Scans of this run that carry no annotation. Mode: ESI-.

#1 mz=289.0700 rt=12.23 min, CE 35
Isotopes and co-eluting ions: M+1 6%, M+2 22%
| mass/charge | RelativeIntensity |
| --- | --- |
| 97.0444 | 2 |
| 134.8571 | 5 |
| 145.0677 | 6 |
| 199.1641 | 3 |
| 231.1955 | 4 |
| 231.8873 | 3 |
| 253.0568 | 100 |
| 256.9418 | 9 |

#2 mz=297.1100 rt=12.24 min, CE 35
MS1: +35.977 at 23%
| mass/charge | RelativeIntensity |
| --- | --- |
| 130.0355 | 10 |
| 154.1962 | 6 |
| 165.9042 | 100 |
| 168.0635 | 4 |
| 207.8620 | 3 |
| 253.1035 | 14 |
| 279.1441 | 4 |

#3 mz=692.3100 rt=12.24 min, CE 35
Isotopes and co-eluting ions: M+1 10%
| mass/charge | RelativeIntensity |
| --- | --- |
| 350.1142 | 22 |
| 425.1003 | 19 |
| 440.8864 | 100 |
| 448.5086 | 10 |
| 488.1917 | 31 |
| 559.0412 | 30 |
| 560.9561 | 91 |
| 594.3617 | 22 |

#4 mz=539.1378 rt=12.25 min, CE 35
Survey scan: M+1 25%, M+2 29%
| mass/charge | RelativeIntensity |
| --- | --- |
| 161.0480 | 8 |
| 178.9588 | 5 |
| 221.1507 | 2 |
| 280.9522 | 4 |
| 340.9791 | 9 |
| 383.2005 | 7 |
| 425.0205 | 15 |
| 443.1013 | 6 |
| 503.3058 | 100 |

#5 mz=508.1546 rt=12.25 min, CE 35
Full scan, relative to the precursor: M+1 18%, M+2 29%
| mass/charge | RelativeIntensity |
| --- | --- |
| 193.2181 | 2 |
| 241.0912 | 25 |
| 326.0024 | 5 |
| 329.1138 | 9 |
| 347.2239 | 6 |
| 373.1878 | 100 |
| 377.3959 | 23 |
| 472.3852 | 5 |
| 491.5159 | 2 |

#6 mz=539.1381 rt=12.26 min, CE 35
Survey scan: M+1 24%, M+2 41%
| mass/charge | RelativeIntensity |
| --- | --- |
| 160.9976 | 7 |
| 178.9202 | 4 |
| 221.1026 | 3 |
| 280.8597 | 4 |
| 340.9152 | 11 |
| 383.1677 | 7 |
| 424.9932 | 14 |
| 443.0747 | 9 |
| 503.2236 | 100 |

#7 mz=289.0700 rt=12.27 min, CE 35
| mass/charge | RelativeIntensity |
| --- | --- |
| 199.0614 | 6 |
| 229.1319 | 5 |
| 229.9416 | 12 |
| 245.1968 | 7 |
| 253.1032 | 100 |
| 256.8199 | 2 |
| 271.0843 | 5 |
| 272.3279 | 4 |

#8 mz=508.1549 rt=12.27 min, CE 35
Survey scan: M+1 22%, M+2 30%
| mass/charge | RelativeIntensity |
| --- | --- |
| 197.1882 | 2 |
| 347.0293 | 3 |
| 373.2129 | 100 |
| 377.3184 | 3 |

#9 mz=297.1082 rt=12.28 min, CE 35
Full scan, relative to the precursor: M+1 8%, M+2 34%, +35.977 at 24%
| mass/charge | RelativeIntensity |
| --- | --- |
| 129.9792 | 7 |
| 165.9049 | 100 |
| 168.0504 | 2 |
| 252.9759 | 9 |

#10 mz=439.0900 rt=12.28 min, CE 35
| mass/charge | RelativeIntensity |
| --- | --- |
| 161.0716 | 71 |
| 178.9070 | 14 |
| 259.0409 | 83 |
| 272.2043 | 33 |
| 276.9960 | 31 |
| 304.1453 | 29 |
| 306.1138 | 26 |
| 341.2845 | 100 |
| 379.1292 | 16 |
| 421.2451 | 82 |

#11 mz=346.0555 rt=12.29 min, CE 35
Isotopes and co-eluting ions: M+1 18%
| mass/charge | RelativeIntensity |
| --- | --- |
| 150.9043 | 8 |
| 193.0211 | 7 |
| 211.0229 | 100 |

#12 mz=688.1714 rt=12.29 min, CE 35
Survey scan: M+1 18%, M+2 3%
| mass/charge | RelativeIntensity |
| --- | --- |
| 346.0616 | 100 |

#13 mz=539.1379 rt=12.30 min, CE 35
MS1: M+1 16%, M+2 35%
| mass/charge | RelativeIntensity |
| --- | --- |
| 161.0560 | 9 |
| 178.9973 | 5 |
| 280.9272 | 4 |
| 341.1021 | 11 |
| 383.2584 | 9 |
| 425.2029 | 15 |
| 442.9502 | 6 |
| 503.3035 | 100 |

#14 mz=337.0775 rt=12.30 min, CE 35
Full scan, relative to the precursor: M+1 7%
| mass/charge | RelativeIntensity |
| --- | --- |
| 156.9678 | 3 |
| 277.0325 | 100 |

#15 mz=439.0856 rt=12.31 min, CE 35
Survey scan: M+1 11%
| mass/charge | RelativeIntensity |
| --- | --- |
| 160.9944 | 69 |
| 178.8888 | 23 |
| 254.1069 | 29 |
| 258.9736 | 78 |
| 272.0552 | 28 |
| 277.0159 | 55 |
| 304.2286 | 74 |
| 306.1510 | 43 |
| 341.2242 | 100 |
| 421.2233 | 80 |

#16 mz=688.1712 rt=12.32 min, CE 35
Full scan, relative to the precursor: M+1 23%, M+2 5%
| mass/charge | RelativeIntensity |
| --- | --- |
| 346.1091 | 100 |

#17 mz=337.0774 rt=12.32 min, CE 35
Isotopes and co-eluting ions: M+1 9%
| mass/charge | RelativeIntensity |
| --- | --- |
| 156.8760 | 3 |
| 277.0865 | 100 |

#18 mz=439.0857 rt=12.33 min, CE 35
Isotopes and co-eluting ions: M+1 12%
| mass/charge | RelativeIntensity |
| --- | --- |
| 161.0010 | 54 |
| 259.0975 | 100 |
| 272.0818 | 46 |
| 277.0519 | 57 |
| 304.3465 | 26 |
| 306.0712 | 27 |
| 341.1447 | 69 |
| 378.9273 | 20 |
| 420.2217 | 19 |
| 421.2082 | 72 |

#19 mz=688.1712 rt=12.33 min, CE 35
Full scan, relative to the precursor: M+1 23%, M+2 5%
| mass/charge | RelativeIntensity |
| --- | --- |
| 346.1321 | 100 |
| 347.2443 | 57 |
| 404.0016 | 3 |
| 406.2312 | 5 |
| 543.3610 | 4 |
| 552.9926 | 3 |
| 558.2850 | 5 |
| 591.6656 | 2 |
| 645.2156 | 2 |
| 672.1158 | 4 |

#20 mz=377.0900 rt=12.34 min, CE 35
| mass/charge | RelativeIntensity |
| --- | --- |
| 160.9744 | 10 |
| 178.9938 | 5 |
| 215.0055 | 9 |
| 280.9565 | 3 |
| 341.1373 | 100 |

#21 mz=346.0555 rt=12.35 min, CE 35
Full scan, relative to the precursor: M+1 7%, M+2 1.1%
| mass/charge | RelativeIntensity |
| --- | --- |
| 150.8760 | 13 |
| 193.0406 | 6 |
| 211.0497 | 100 |

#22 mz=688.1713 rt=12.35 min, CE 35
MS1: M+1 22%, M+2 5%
| mass/charge | RelativeIntensity |
| --- | --- |
| 346.1171 | 100 |

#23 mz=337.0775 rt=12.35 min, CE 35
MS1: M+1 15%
| mass/charge | RelativeIntensity |
| --- | --- |
| 233.1014 | 2 |
| 277.0650 | 100 |

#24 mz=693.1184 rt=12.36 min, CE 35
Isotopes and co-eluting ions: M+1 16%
| mass/charge | RelativeIntensity |
| --- | --- |
| 346.1777 | 100 |
| 425.1097 | 3 |
| 426.0974 | 8 |

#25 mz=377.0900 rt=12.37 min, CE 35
| mass/charge | RelativeIntensity |
| --- | --- |
| 161.0417 | 11 |
| 178.9754 | 4 |
| 215.0929 | 9 |
| 280.8980 | 5 |
| 341.1201 | 100 |

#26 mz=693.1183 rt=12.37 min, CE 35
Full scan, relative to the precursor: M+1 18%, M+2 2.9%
| mass/charge | RelativeIntensity |
| --- | --- |
| 346.0929 | 100 |
| 425.0692 | 2 |
| 426.1448 | 8 |
| 448.0768 | 3 |

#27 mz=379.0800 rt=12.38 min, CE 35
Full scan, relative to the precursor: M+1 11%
| mass/charge | RelativeIntensity |
| --- | --- |
| 160.9776 | 14 |
| 161.9707 | 2 |
| 179.0051 | 7 |
| 217.0773 | 8 |
| 280.9800 | 2 |
| 341.1973 | 100 |
| 342.1683 | 33 |
| 343.1858 | 9 |

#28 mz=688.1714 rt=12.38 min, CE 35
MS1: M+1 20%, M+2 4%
| mass/charge | RelativeIntensity |
| --- | --- |
| 346.1856 | 100 |
| 347.1672 | 25 |
| 365.3806 | 4 |
| 564.4627 | 3 |
| 582.2088 | 3 |
| 627.4450 | 3 |
| 651.0518 | 3 |

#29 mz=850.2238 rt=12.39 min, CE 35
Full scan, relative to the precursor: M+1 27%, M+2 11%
| mass/charge | RelativeIntensity |
| --- | --- |
| 346.1380 | 100 |
| 383.2822 | 16 |
| 503.3843 | 17 |
| 814.2482 | 8 |
| 831.7410 | 15 |

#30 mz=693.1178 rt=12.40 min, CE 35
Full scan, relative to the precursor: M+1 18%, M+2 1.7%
| mass/charge | RelativeIntensity |
| --- | --- |
| 346.1060 | 100 |
| 425.0163 | 3 |
| 426.1105 | 9 |
| 448.1113 | 4 |

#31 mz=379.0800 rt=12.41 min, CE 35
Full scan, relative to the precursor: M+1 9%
| mass/charge | RelativeIntensity |
| --- | --- |
| 160.9868 | 15 |
| 161.9885 | 4 |
| 178.9402 | 7 |
| 215.0422 | 3 |
| 217.0623 | 8 |
| 262.9538 | 3 |
| 280.8848 | 3 |
| 341.1633 | 100 |
| 342.1375 | 48 |
| 343.1807 | 10 |

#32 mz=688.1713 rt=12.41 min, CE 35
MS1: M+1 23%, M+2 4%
| mass/charge | RelativeIntensity |
| --- | --- |
| 346.1726 | 100 |
| 347.1113 | 53 |
| 421.1234 | 6 |
| 497.3292 | 7 |
| 509.1838 | 2 |
| 543.4185 | 3 |
| 613.0687 | 2 |
| 629.2658 | 3 |
| 670.6624 | 3 |

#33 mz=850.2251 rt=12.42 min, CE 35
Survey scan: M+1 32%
| mass/charge | RelativeIntensity |
| --- | --- |
| 346.1570 | 100 |
| 362.0518 | 5 |

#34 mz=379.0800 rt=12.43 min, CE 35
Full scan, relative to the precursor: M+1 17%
| mass/charge | RelativeIntensity |
| --- | --- |
| 160.9857 | 19 |
| 162.0722 | 3 |
| 178.9099 | 8 |
| 215.0480 | 2 |
| 217.1139 | 8 |
| 262.9086 | 2 |
| 280.9174 | 3 |
| 341.2003 | 100 |
| 342.1583 | 27 |
| 343.2384 | 10 |

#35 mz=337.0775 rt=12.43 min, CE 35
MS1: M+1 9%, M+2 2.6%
| mass/charge | RelativeIntensity |
| --- | --- |
| 277.1129 | 100 |
| 278.0798 | 13 |

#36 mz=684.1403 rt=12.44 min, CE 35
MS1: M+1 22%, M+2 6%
| mass/charge | RelativeIntensity |
| --- | --- |
| 337.1219 | 100 |
| 338.1826 | 3 |
| 539.1238 | 9 |
| 586.0934 | 3 |
| 646.0620 | 2 |
| 647.2088 | 9 |
| 648.1561 | 3 |

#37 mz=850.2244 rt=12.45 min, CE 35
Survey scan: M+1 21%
| mass/charge | RelativeIntensity |
| --- | --- |
| 346.1614 | 100 |
| 359.2386 | 3 |
| 541.1225 | 3 |

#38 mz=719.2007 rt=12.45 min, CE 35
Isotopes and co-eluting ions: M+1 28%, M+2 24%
| mass/charge | RelativeIntensity |
| --- | --- |
| 214.1765 | 29 |
| 337.0749 | 26 |
| 377.0123 | 33 |
| 452.0161 | 19 |
| 587.8680 | 67 |
| 599.3200 | 21 |
| 620.9105 | 20 |
| 681.0145 | 100 |
| 683.0643 | 84 |
| 700.8104 | 33 |

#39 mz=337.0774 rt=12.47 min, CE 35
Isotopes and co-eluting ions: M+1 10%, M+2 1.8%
| mass/charge | RelativeIntensity |
| --- | --- |
| 157.0287 | 2 |
| 277.0987 | 100 |
| 278.0669 | 17 |

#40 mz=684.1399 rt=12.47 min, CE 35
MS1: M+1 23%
| mass/charge | RelativeIntensity |
| --- | --- |
| 277.1901 | 3 |
| 337.0925 | 100 |
| 338.1494 | 3 |
| 539.2402 | 3 |
| 586.0175 | 4 |
| 647.1828 | 3 |

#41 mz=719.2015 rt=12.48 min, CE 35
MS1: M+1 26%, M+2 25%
| mass/charge | RelativeIntensity |
| --- | --- |
| 214.1555 | 61 |
| 401.2157 | 29 |
| 518.5819 | 21 |
| 574.3139 | 17 |
| 583.4266 | 15 |
| 587.5925 | 21 |
| 680.6440 | 20 |
| 681.2520 | 76 |
| 682.6203 | 57 |
| 683.2430 | 100 |

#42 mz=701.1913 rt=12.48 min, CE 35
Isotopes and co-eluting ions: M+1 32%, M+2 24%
| mass/charge | RelativeIntensity |
| --- | --- |
| 280.8524 | 7 |
| 340.9163 | 31 |
| 383.2519 | 20 |
| 425.2117 | 29 |
| 442.8913 | 27 |
| 502.9648 | 27 |
| 545.2947 | 49 |
| 587.1165 | 66 |
| 604.9467 | 20 |
| 665.1929 | 100 |

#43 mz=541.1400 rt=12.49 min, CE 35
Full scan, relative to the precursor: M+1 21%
| mass/charge | RelativeIntensity |
| --- | --- |
| 161.0161 | 19 |
| 178.9808 | 11 |
| 341.0242 | 20 |
| 383.2220 | 16 |
| 425.0561 | 28 |
| 426.0493 | 13 |
| 442.9546 | 17 |
| 503.2371 | 100 |
| 504.2153 | 54 |
| 505.2145 | 20 |

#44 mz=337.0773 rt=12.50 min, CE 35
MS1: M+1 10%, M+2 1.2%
| mass/charge | RelativeIntensity |
| --- | --- |
| 156.9735 | 3 |
| 277.0919 | 100 |
| 278.1479 | 41 |

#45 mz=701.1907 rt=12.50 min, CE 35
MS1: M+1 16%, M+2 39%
| mass/charge | RelativeIntensity |
| --- | --- |
| 340.9365 | 32 |
| 383.2416 | 22 |
| 425.0386 | 27 |
| 443.0260 | 30 |
| 502.4337 | 6 |
| 503.1138 | 24 |
| 545.2438 | 60 |
| 587.1524 | 66 |
| 605.0467 | 19 |
| 665.2047 | 100 |

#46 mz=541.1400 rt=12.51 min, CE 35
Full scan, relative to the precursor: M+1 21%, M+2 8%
| mass/charge | RelativeIntensity |
| --- | --- |
| 160.9087 | 24 |
| 179.0588 | 10 |
| 280.9088 | 13 |
| 340.8359 | 27 |
| 383.1786 | 16 |
| 425.0360 | 31 |
| 442.9779 | 21 |
| 503.2549 | 100 |
| 504.2138 | 24 |
| 505.2115 | 24 |

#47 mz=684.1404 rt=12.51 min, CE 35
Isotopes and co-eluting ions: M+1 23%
| mass/charge | RelativeIntensity |
| --- | --- |
| 277.0936 | 4 |
| 337.0961 | 100 |
| 338.2612 | 2 |
| 539.2218 | 4 |
| 586.0777 | 3 |
| 647.2430 | 5 |

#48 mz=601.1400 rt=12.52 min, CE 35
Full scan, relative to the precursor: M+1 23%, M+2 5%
| mass/charge | RelativeIntensity |
| --- | --- |
| 259.0356 | 21 |
| 337.1628 | 21 |
| 340.9663 | 20 |
| 346.1669 | 28 |
| 383.2697 | 43 |
| 425.1002 | 54 |
| 439.2025 | 45 |
| 503.2448 | 100 |
| 541.2014 | 17 |
| 583.1945 | 45 |

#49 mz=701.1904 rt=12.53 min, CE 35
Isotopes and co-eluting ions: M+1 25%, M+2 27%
| mass/charge | RelativeIntensity |
| --- | --- |
| 280.9356 | 7 |
| 341.0893 | 28 |
| 383.2338 | 24 |
| 425.0186 | 33 |
| 443.0262 | 25 |
| 503.1282 | 23 |
| 545.1766 | 51 |
| 587.1654 | 65 |
| 605.0292 | 16 |
| 665.1907 | 100 |

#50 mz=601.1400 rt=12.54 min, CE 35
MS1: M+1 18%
| mass/charge | RelativeIntensity |
| --- | --- |
| 221.0953 | 23 |
| 280.8125 | 17 |
| 337.2009 | 26 |
| 341.0190 | 31 |
| 383.2250 | 43 |
| 425.0334 | 51 |
| 439.2329 | 41 |
| 503.2483 | 100 |
| 541.2242 | 23 |
| 583.2409 | 52 |

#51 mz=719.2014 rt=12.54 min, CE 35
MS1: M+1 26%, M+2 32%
| mass/charge | RelativeIntensity |
| --- | --- |
| 214.1127 | 32 |
| 337.1758 | 20 |
| 376.9848 | 21 |
| 518.7194 | 17 |
| 521.0049 | 8 |
| 588.0182 | 14 |
| 612.8583 | 8 |
| 620.6255 | 9 |
| 681.0645 | 63 |
| 682.9889 | 100 |

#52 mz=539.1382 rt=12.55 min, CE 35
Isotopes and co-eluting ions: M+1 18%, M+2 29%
| mass/charge | RelativeIntensity |
| --- | --- |
| 161.0622 | 22 |
| 178.9998 | 11 |
| 340.9365 | 19 |
| 383.2004 | 19 |
| 425.0486 | 24 |
| 426.0390 | 11 |
| 442.9014 | 13 |
| 503.2142 | 100 |
| 504.2368 | 43 |
| 505.1487 | 17 |

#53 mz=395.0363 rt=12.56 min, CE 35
| mass/charge | RelativeIntensity |
| --- | --- |
| 337.1102 | 100 |

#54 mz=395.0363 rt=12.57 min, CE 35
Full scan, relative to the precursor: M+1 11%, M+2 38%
| mass/charge | RelativeIntensity |
| --- | --- |
| 337.1164 | 100 |

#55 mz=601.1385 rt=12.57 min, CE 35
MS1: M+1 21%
| mass/charge | RelativeIntensity |
| --- | --- |
| 221.0531 | 22 |
| 259.0597 | 22 |
| 337.0485 | 28 |
| 340.9988 | 20 |
| 346.1208 | 16 |
| 383.2652 | 48 |
| 425.1833 | 36 |
| 439.1372 | 44 |
| 503.2817 | 100 |
| 583.2947 | 51 |

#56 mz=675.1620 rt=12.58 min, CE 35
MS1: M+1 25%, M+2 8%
| mass/charge | RelativeIntensity |
| --- | --- |
| 332.7899 | 14 |
| 337.1203 | 66 |
| 408.1070 | 13 |
| 519.0214 | 7 |
| 539.1831 | 100 |
| 541.1888 | 20 |
| 577.0113 | 33 |
| 601.1068 | 8 |
| 629.1068 | 9 |
| 638.9048 | 24 |

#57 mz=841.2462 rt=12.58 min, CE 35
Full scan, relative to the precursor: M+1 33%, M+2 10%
| mass/charge | RelativeIntensity |
| --- | --- |
| 318.9705 | 30 |
| 337.1685 | 49 |
| 503.2772 | 50 |
| 623.1752 | 100 |
| 647.2538 | 69 |
| 683.0700 | 21 |
| 743.1317 | 22 |
| 763.5389 | 63 |
| 778.3576 | 92 |
| 823.0698 | 35 |

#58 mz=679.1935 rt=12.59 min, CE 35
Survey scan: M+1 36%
| mass/charge | RelativeIntensity |
| --- | --- |
| 300.9299 | 18 |
| 318.8047 | 20 |
| 337.0354 | 100 |
| 541.1849 | 15 |
| 542.0788 | 20 |
| 548.2101 | 7 |
| 560.8085 | 9 |
| 581.1470 | 12 |
| 640.9711 | 34 |
| 642.8115 | 29 |

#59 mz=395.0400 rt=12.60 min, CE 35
| mass/charge | RelativeIntensity |
| --- | --- |
| 337.1320 | 100 |

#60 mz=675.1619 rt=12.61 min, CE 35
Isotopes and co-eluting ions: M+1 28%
| mass/charge | RelativeIntensity |
| --- | --- |
| 332.1019 | 11 |
| 333.0126 | 11 |
| 337.2040 | 65 |
| 519.0330 | 10 |
| 539.2289 | 100 |
| 541.1769 | 22 |
| 576.8553 | 22 |
| 637.0186 | 12 |
| 638.9568 | 23 |
| 656.9548 | 11 |

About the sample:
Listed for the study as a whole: food metagenome, blank sample
MS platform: LTQ-FT (Thermo Fisher Scientific)
Sample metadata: food: Pork sausage Vienna; organism: food metagenome
Study: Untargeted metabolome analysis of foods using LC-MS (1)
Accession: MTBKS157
